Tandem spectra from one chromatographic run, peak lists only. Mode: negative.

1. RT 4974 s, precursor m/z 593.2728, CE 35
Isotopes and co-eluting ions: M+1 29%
223.066 5
241.082 47
277.222 100
278.238 18
315.037 54
316.158 3
413.258 67
414.337 11

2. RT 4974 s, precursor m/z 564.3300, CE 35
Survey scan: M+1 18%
273.185 3
279.264 4
291.113 5
333.241 22
334.195 7
503.497 11
504.354 100
527.378 6
545.303 32
546.419 12

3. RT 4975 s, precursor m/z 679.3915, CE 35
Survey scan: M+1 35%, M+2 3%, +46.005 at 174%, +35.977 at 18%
235.228 8
287.140 7
305.073 5
397.227 100
415.264 43
661.180 4

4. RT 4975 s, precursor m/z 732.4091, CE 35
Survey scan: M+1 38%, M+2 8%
600.223 3
672.383 100
685.729 7
686.378 51
687.557 6
688.506 5
713.752 3
714.436 3

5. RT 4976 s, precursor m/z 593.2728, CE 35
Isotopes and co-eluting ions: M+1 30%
241.080 44
277.286 100
278.243 19
315.098 52
316.115 4
413.328 64
414.289 11

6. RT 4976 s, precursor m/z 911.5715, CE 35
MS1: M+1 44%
682.577 15
780.426 45
875.525 3
893.656 100

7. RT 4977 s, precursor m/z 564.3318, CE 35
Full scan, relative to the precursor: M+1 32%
273.128 6
291.307 8
292.230 3
333.140 32
334.189 7
382.459 4
503.513 10
504.391 100
527.290 7
528.375 5
545.329 45
546.307 16

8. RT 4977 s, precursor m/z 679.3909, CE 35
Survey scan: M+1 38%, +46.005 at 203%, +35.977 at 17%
235.182 5
253.121 4
281.271 4
286.997 4
305.174 3
397.219 100
415.300 30
593.687 6
635.174 3
661.528 3

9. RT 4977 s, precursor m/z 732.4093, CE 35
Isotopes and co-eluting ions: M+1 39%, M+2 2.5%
405.464 3
672.383 100
686.368 47
687.558 3
688.753 4

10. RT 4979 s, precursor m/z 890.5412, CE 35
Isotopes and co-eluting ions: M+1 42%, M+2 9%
293.151 21
295.341 19
444.474 7
457.475 7
518.350 10
536.423 4
569.532 7
599.325 7
651.037 4
683.979 8
723.380 5
724.562 8
741.536 85
742.546 12
758.392 6
767.762 32
785.688 7
794.624 15
810.241 5
812.322 21
826.544 41
828.791 9
829.735 12
830.345 100
831.248 7
840.473 6
844.204 45
845.153 8
846.090 9
846.728 20
848.420 5
854.647 21
860.716 11
869.998 16
872.540 20
873.481 6

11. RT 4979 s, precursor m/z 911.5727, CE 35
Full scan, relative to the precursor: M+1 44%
682.615 15
780.486 40
893.520 100

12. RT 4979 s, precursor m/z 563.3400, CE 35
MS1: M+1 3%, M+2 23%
271.298 4
273.120 17
291.162 27
333.133 76
382.422 8
502.403 31
503.380 13
527.471 26
545.432 100

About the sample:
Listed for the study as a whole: food metagenome, blank sample
Mass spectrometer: LTQ-FT (Thermo Fisher Scientific)
Run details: food: Natto; organism: food metagenome
Study: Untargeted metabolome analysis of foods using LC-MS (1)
